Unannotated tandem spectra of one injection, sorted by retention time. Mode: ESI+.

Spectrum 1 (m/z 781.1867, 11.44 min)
(281.051, 0.02)
(287.007, 0.03)
(300.056, 0.02)
(309.715, 0.03)
(313.342, 0.02)
(318.226, 0.02)
(338.723, 0.02)
(371.095, 0.02)
(375.099, 0.02)
(447.113, 0.02)
(495.299, 0.06)
(496.292, 0.03)
(593.871, 0.02)
(777.232, 0.02)
(777.554, 0.08)
(777.638, 0.05)
(778.426, 0.02)
(778.555, 0.04)
(778.616, 0.04)
(779.263, 0.02)
(779.524, 0.13)
(781.188, 1.00)

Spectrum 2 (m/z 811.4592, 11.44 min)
(241.279, 0.04)
(268.161, 0.04)
(290.005, 0.04)
(309.208, 0.04)
(319.968, 0.04)
(329.027, 0.07)
(341.060, 0.04)
(351.249, 0.06)
(553.210, 0.06)
(555.219, 0.23)
(556.224, 0.07)
(581.235, 0.05)
(583.251, 0.19)
(584.255, 0.08)
(585.255, 0.04)
(587.466, 0.08)
(589.491, 0.04)
(590.554, 0.04)
(674.436, 0.07)
(742.406, 0.05)
(809.445, 0.24)
(811.460, 1.00)

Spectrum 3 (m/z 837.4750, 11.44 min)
(183.059, 0.05)
(226.952, 0.19)
(268.954, 0.04)
(299.206, 0.05)
(300.218, 0.06)
(362.936, 0.04)
(430.920, 0.09)
(473.152, 0.05)
(497.321, 0.04)
(535.367, 0.06)
(581.234, 0.24)
(582.244, 0.12)
(583.245, 0.11)
(584.261, 0.06)
(635.422, 0.04)
(637.398, 0.06)
(676.430, 0.05)
(702.864, 0.08)
(834.821, 0.05)
(835.459, 0.57)
(835.553, 0.07)
(837.477, 1.00)

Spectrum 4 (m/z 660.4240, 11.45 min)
(129.095, 0.08)
(169.986, 0.14)
(304.272, 0.10)
(334.272, 0.06)
(376.189, 0.07)
(396.216, 0.35)
(418.200, 0.09)
(420.216, 0.15)
(424.220, 0.07)
(436.214, 0.07)
(438.223, 0.08)
(458.884, 0.08)
(521.473, 0.07)
(593.406, 0.08)
(638.774, 0.06)
(639.094, 0.09)
(639.417, 0.09)
(645.794, 0.06)
(652.305, 0.08)
(658.540, 0.07)
(658.580, 0.07)
(660.421, 1.00)

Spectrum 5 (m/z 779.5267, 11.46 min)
(118.129, 0.04)
(127.047, 0.03)
(151.151, 0.03)
(165.167, 0.03)
(185.041, 0.04)
(281.050, 0.04)
(283.057, 0.03)
(297.108, 0.03)
(371.100, 0.06)
(429.092, 0.03)
(438.539, 0.03)
(444.335, 0.04)
(495.294, 0.50)
(496.298, 0.16)
(522.591, 0.07)
(523.588, 0.04)
(744.522, 0.03)
(755.833, 0.04)
(775.484, 0.03)
(777.549, 0.15)
(778.023, 0.04)
(779.528, 1.00)

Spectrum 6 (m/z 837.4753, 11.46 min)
(173.074, 0.03)
(226.952, 0.07)
(270.983, 0.08)
(294.956, 0.04)
(316.142, 0.03)
(438.513, 0.05)
(479.276, 0.03)
(497.303, 0.03)
(526.210, 0.04)
(562.254, 0.03)
(563.222, 0.03)
(581.241, 0.16)
(582.240, 0.04)
(583.248, 0.09)
(584.239, 0.03)
(636.421, 0.06)
(637.466, 0.04)
(651.476, 0.03)
(835.461, 0.33)
(835.558, 0.05)
(835.705, 0.03)
(837.477, 1.00)

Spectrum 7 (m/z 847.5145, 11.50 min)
(158.965, 0.06)
(201.086, 0.07)
(237.228, 0.08)
(251.087, 0.06)
(437.211, 0.06)
(457.837, 0.08)
(495.291, 0.35)
(496.302, 0.11)
(543.958, 0.07)
(563.161, 0.06)
(573.457, 0.07)
(717.330, 0.07)
(779.526, 1.00)
(780.428, 0.06)
(780.532, 0.30)
(781.529, 0.13)
(783.570, 0.07)
(811.474, 0.07)
(837.845, 0.07)
(843.803, 0.06)
(845.131, 0.08)
(845.565, 0.07)

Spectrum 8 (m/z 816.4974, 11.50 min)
(228.975, 0.15)
(230.997, 0.28)
(249.004, 0.25)
(266.948, 0.15)
(270.173, 0.19)
(290.013, 0.14)
(351.253, 0.24)
(467.198, 0.14)
(495.290, 0.26)
(497.310, 0.24)
(555.237, 0.32)
(584.251, 0.23)
(585.277, 0.20)
(589.477, 0.58)
(590.483, 0.24)
(747.475, 0.18)
(748.495, 0.14)
(753.514, 0.51)
(812.465, 1.00)
(813.467, 0.94)
(814.469, 0.22)
(816.503, 0.57)

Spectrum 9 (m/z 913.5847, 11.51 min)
(239.240, 0.04)
(304.072, 0.04)
(312.261, 0.05)
(323.266, 0.05)
(391.265, 0.04)
(423.156, 0.04)
(494.568, 0.07)
(495.293, 0.06)
(495.576, 0.16)
(524.605, 0.06)
(558.537, 0.04)
(567.510, 0.04)
(657.338, 0.12)
(658.353, 0.05)
(659.358, 0.10)
(753.551, 0.04)
(779.524, 0.21)
(780.533, 0.06)
(781.533, 0.05)
(911.585, 0.05)
(911.757, 0.04)
(913.587, 1.00)

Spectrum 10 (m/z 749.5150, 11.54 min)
(95.086, 0.08)
(109.033, 0.08)
(145.047, 0.09)
(239.236, 0.08)
(259.068, 0.08)
(309.236, 0.08)
(312.267, 0.07)
(316.269, 0.07)
(331.139, 0.07)
(461.257, 0.08)
(495.291, 0.45)
(496.300, 0.13)
(497.302, 0.15)
(498.309, 0.13)
(522.631, 0.07)
(539.667, 0.08)
(548.301, 0.07)
(709.371, 0.20)
(711.392, 0.16)
(746.843, 0.20)
(747.645, 0.10)
(749.515, 1.00)

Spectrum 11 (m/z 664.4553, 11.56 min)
(221.164, 0.02)
(226.948, 0.02)
(250.186, 0.02)
(320.274, 0.02)
(396.209, 0.06)
(397.214, 0.02)
(398.215, 0.01)
(420.212, 0.02)
(422.230, 0.02)
(423.249, 0.02)
(438.225, 0.07)
(439.226, 0.03)
(458.815, 0.01)
(498.910, 0.02)
(550.951, 0.02)
(639.107, 0.02)
(639.250, 0.02)
(660.424, 0.02)
(660.503, 0.02)
(661.427, 0.07)
(662.438, 0.18)
(664.456, 1.00)

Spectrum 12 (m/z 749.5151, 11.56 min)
(135.118, 0.08)
(179.111, 0.08)
(203.054, 0.07)
(259.084, 0.07)
(311.261, 0.07)
(463.903, 0.07)
(469.324, 0.07)
(469.354, 0.07)
(494.570, 0.10)
(495.196, 0.10)
(495.290, 0.74)
(498.310, 0.11)
(499.286, 0.09)
(510.599, 0.07)
(633.481, 0.07)
(689.558, 0.08)
(690.232, 0.07)
(709.383, 0.17)
(710.374, 0.09)
(747.495, 0.07)
(747.850, 0.10)
(749.514, 1.00)

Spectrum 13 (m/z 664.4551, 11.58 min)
(251.267, 0.01)
(263.184, 0.02)
(279.710, 0.01)
(396.216, 0.09)
(420.214, 0.02)
(430.911, 0.03)
(438.225, 0.04)
(439.235, 0.03)
(471.366, 0.01)
(510.553, 0.02)
(593.376, 0.02)
(594.378, 0.02)
(643.414, 0.02)
(660.562, 0.01)
(660.802, 0.01)
(661.440, 0.03)
(661.578, 0.04)
(661.650, 0.02)
(662.437, 0.15)
(662.536, 0.03)
(662.772, 0.01)
(664.455, 1.00)

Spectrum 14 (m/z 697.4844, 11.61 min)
(115.075, 0.04)
(185.136, 0.04)
(186.121, 0.04)
(211.200, 0.06)
(212.207, 0.04)
(226.951, 0.05)
(273.187, 0.04)
(313.276, 0.04)
(369.222, 0.05)
(374.237, 0.04)
(419.344, 0.04)
(441.239, 0.10)
(460.253, 0.04)
(469.275, 0.21)
(470.287, 0.07)
(498.299, 0.04)
(525.872, 0.04)
(639.104, 0.04)
(666.419, 0.05)
(694.454, 0.05)
(694.556, 0.04)
(697.484, 1.00)

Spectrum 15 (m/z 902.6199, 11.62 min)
(226.953, 0.07)
(251.153, 0.05)
(311.259, 0.06)
(385.010, 0.05)
(438.522, 0.05)
(464.357, 0.05)
(543.015, 0.05)
(563.490, 0.05)
(581.237, 0.05)
(594.375, 0.05)
(697.478, 0.06)
(698.484, 0.06)
(764.564, 0.06)
(769.844, 0.07)
(835.467, 0.05)
(837.475, 1.00)
(838.477, 0.28)
(839.474, 0.14)
(840.468, 0.05)
(867.584, 0.05)
(899.625, 0.05)
(902.618, 0.17)

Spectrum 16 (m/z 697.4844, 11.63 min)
(145.124, 0.07)
(175.132, 0.07)
(201.082, 0.09)
(206.146, 0.09)
(243.820, 0.08)
(285.241, 0.12)
(305.168, 0.07)
(311.255, 0.07)
(326.228, 0.07)
(403.243, 0.08)
(443.365, 0.07)
(469.275, 0.24)
(470.280, 0.11)
(487.805, 0.08)
(547.335, 0.07)
(579.063, 0.07)
(582.214, 0.07)
(630.498, 0.07)
(694.948, 0.07)
(695.479, 0.08)
(695.574, 0.07)
(697.480, 1.00)

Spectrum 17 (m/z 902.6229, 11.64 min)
(226.956, 0.09)
(376.199, 0.08)
(430.915, 0.08)
(465.219, 0.07)
(583.254, 0.07)
(623.223, 0.07)
(629.199, 0.07)
(661.295, 0.07)
(698.490, 0.07)
(700.428, 0.07)
(723.509, 0.09)
(732.438, 0.16)
(801.393, 0.08)
(816.484, 0.09)
(836.464, 0.11)
(837.474, 1.00)
(838.476, 0.29)
(839.465, 0.15)
(855.458, 0.07)
(896.172, 0.07)
(900.712, 0.09)
(902.613, 0.21)

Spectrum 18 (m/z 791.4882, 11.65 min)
(273.178, 0.02)
(299.074, 0.03)
(311.256, 0.03)
(325.229, 0.02)
(469.280, 0.07)
(495.292, 0.16)
(496.293, 0.04)
(563.466, 0.04)
(723.501, 1.00)
(724.507, 0.40)
(725.506, 0.15)
(726.522, 0.03)
(727.502, 0.02)
(745.484, 0.04)
(747.500, 0.02)
(789.474, 0.09)
(791.498, 0.02)

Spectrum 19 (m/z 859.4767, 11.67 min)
(111.113, 0.03)
(211.198, 0.03)
(336.266, 0.03)
(341.086, 0.03)
(447.293, 0.03)
(469.271, 0.12)
(470.276, 0.03)
(475.315, 0.04)
(495.294, 0.10)
(496.303, 0.03)
(532.410, 0.03)
(603.352, 0.03)
(626.952, 0.04)
(652.459, 0.03)
(667.885, 0.03)
(723.502, 1.00)
(724.505, 0.38)
(724.584, 0.03)
(725.514, 0.10)
(727.518, 0.03)
(793.521, 0.03)
(857.674, 0.05)

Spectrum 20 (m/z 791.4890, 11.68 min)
(311.259, 0.03)
(313.274, 0.02)
(469.282, 0.05)
(495.296, 0.11)
(496.294, 0.02)
(563.468, 0.03)
(723.503, 1.00)
(724.507, 0.44)
(725.508, 0.14)
(726.515, 0.03)
(745.485, 0.05)
(746.494, 0.03)
(789.485, 0.11)
(791.487, 0.03)

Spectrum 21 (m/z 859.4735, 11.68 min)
(185.041, 0.03)
(241.072, 0.03)
(299.067, 0.03)
(304.235, 0.03)
(308.129, 0.03)
(311.259, 0.03)
(313.117, 0.03)
(448.309, 0.03)
(469.277, 0.07)
(484.371, 0.03)
(495.295, 0.11)
(496.299, 0.06)
(533.385, 0.03)
(587.270, 0.03)
(587.401, 0.03)
(723.366, 0.03)
(723.504, 1.00)
(724.508, 0.45)
(725.506, 0.15)
(788.524, 0.03)
(855.479, 0.04)
(855.717, 0.04)

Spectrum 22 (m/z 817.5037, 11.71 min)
(243.084, 0.05)
(311.257, 0.03)
(351.257, 0.04)
(495.293, 0.14)
(496.299, 0.07)
(585.239, 0.03)
(589.483, 0.07)
(590.488, 0.05)
(748.201, 0.03)
(749.381, 0.03)
(749.516, 1.00)
(749.642, 0.04)
(750.520, 0.48)
(751.522, 0.11)
(752.536, 0.04)
(771.502, 0.08)
(772.498, 0.03)
(773.491, 0.03)
(813.459, 0.06)
(814.456, 0.06)
(815.496, 0.12)
(817.512, 0.05)

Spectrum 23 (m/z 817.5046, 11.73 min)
(259.082, 0.03)
(299.071, 0.04)
(339.261, 0.03)
(455.296, 0.02)
(495.292, 0.16)
(496.291, 0.07)
(589.478, 0.03)
(745.346, 0.02)
(749.516, 1.00)
(750.519, 0.44)
(751.524, 0.16)
(752.525, 0.02)
(753.522, 0.02)
(771.505, 0.05)
(772.508, 0.03)
(813.474, 0.02)
(815.495, 0.08)
(815.591, 0.02)
(817.502, 0.06)

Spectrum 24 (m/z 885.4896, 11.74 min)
(175.134, 0.07)
(197.114, 0.06)
(267.174, 0.05)
(299.190, 0.05)
(300.024, 0.05)
(305.259, 0.06)
(311.260, 0.06)
(359.217, 0.05)
(409.361, 0.05)
(494.735, 0.06)
(495.291, 0.15)
(496.284, 0.12)
(497.298, 0.06)
(749.515, 1.00)
(749.672, 0.07)
(750.446, 0.05)
(750.515, 0.55)
(751.510, 0.20)
(882.611, 0.05)
(882.676, 0.06)
(883.529, 0.08)
(883.841, 0.06)

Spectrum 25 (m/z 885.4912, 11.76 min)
(219.215, 0.05)
(262.205, 0.07)
(277.140, 0.05)
(333.175, 0.04)
(359.026, 0.05)
(385.175, 0.05)
(393.243, 0.05)
(413.391, 0.05)
(495.300, 0.12)
(513.374, 0.06)
(537.296, 0.09)
(567.301, 0.05)
(632.351, 0.06)
(679.167, 0.05)
(728.379, 0.06)
(749.129, 0.04)
(749.516, 1.00)
(750.522, 0.36)
(751.522, 0.21)
(813.488, 0.06)
(839.533, 0.08)
(883.558, 0.06)

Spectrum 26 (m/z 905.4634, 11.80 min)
(116.135, 0.06)
(133.051, 0.06)
(148.930, 0.08)
(226.144, 0.07)
(245.122, 0.07)
(549.491, 0.06)
(581.221, 0.10)
(582.249, 0.10)
(583.255, 0.11)
(661.318, 0.09)
(749.519, 0.08)
(767.412, 0.07)
(837.477, 0.81)
(838.478, 0.46)
(838.583, 0.13)
(839.484, 0.29)
(858.566, 0.07)
(902.620, 0.76)
(902.715, 0.07)
(903.120, 1.00)
(903.630, 0.44)
(905.467, 0.76)

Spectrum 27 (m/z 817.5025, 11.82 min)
(230.992, 0.04)
(238.236, 0.03)
(259.026, 0.03)
(311.258, 0.04)
(353.262, 0.05)
(495.291, 0.20)
(496.290, 0.03)
(589.478, 0.20)
(590.480, 0.10)
(591.466, 0.03)
(749.515, 1.00)
(750.519, 0.60)
(751.520, 0.22)
(752.518, 0.04)
(755.410, 0.03)
(771.489, 0.06)
(772.498, 0.04)
(813.446, 0.04)
(814.476, 0.06)
(815.381, 0.05)
(815.488, 0.34)
(817.491, 0.13)

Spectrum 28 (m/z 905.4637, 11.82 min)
(226.950, 0.07)
(301.211, 0.09)
(360.251, 0.06)
(362.948, 0.06)
(438.230, 0.06)
(461.237, 0.06)
(468.901, 0.06)
(522.595, 0.06)
(581.232, 0.13)
(582.235, 0.09)
(583.258, 0.20)
(584.261, 0.07)
(837.476, 1.00)
(838.474, 0.53)
(839.479, 0.24)
(901.537, 0.06)
(902.621, 0.75)
(902.834, 0.06)
(903.122, 0.51)
(903.539, 0.06)
(903.616, 0.48)
(905.459, 0.66)

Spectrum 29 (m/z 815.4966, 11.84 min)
(259.075, 0.03)
(329.022, 0.03)
(351.248, 0.05)
(353.270, 0.03)
(495.291, 0.13)
(496.294, 0.07)
(555.221, 0.05)
(580.283, 0.03)
(583.252, 0.09)
(589.479, 0.21)
(590.488, 0.10)
(591.490, 0.04)
(749.516, 1.00)
(750.520, 0.41)
(750.637, 0.03)
(751.524, 0.14)
(771.504, 0.07)
(772.505, 0.03)
(811.460, 0.24)
(812.462, 0.19)
(813.461, 0.15)
(815.494, 0.72)

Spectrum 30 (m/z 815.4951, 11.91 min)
(230.994, 0.07)
(313.274, 0.04)
(333.237, 0.04)
(351.248, 0.10)
(353.267, 0.09)
(495.294, 0.12)
(536.269, 0.03)
(555.218, 0.04)
(583.249, 0.04)
(589.476, 0.33)
(590.485, 0.14)
(591.478, 0.06)
(749.517, 1.00)
(750.520, 0.42)
(751.522, 0.09)
(771.499, 0.06)
(811.458, 0.20)
(812.465, 0.14)
(813.467, 0.06)
(813.616, 0.04)
(813.656, 0.04)
(815.493, 0.58)

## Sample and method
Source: Cyanobacteria
MS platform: maXis
Preparation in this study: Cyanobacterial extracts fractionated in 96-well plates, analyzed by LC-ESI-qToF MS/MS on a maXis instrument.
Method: LC-ESI-qToF MS/MS, maXis
Study: Cyanobacteria
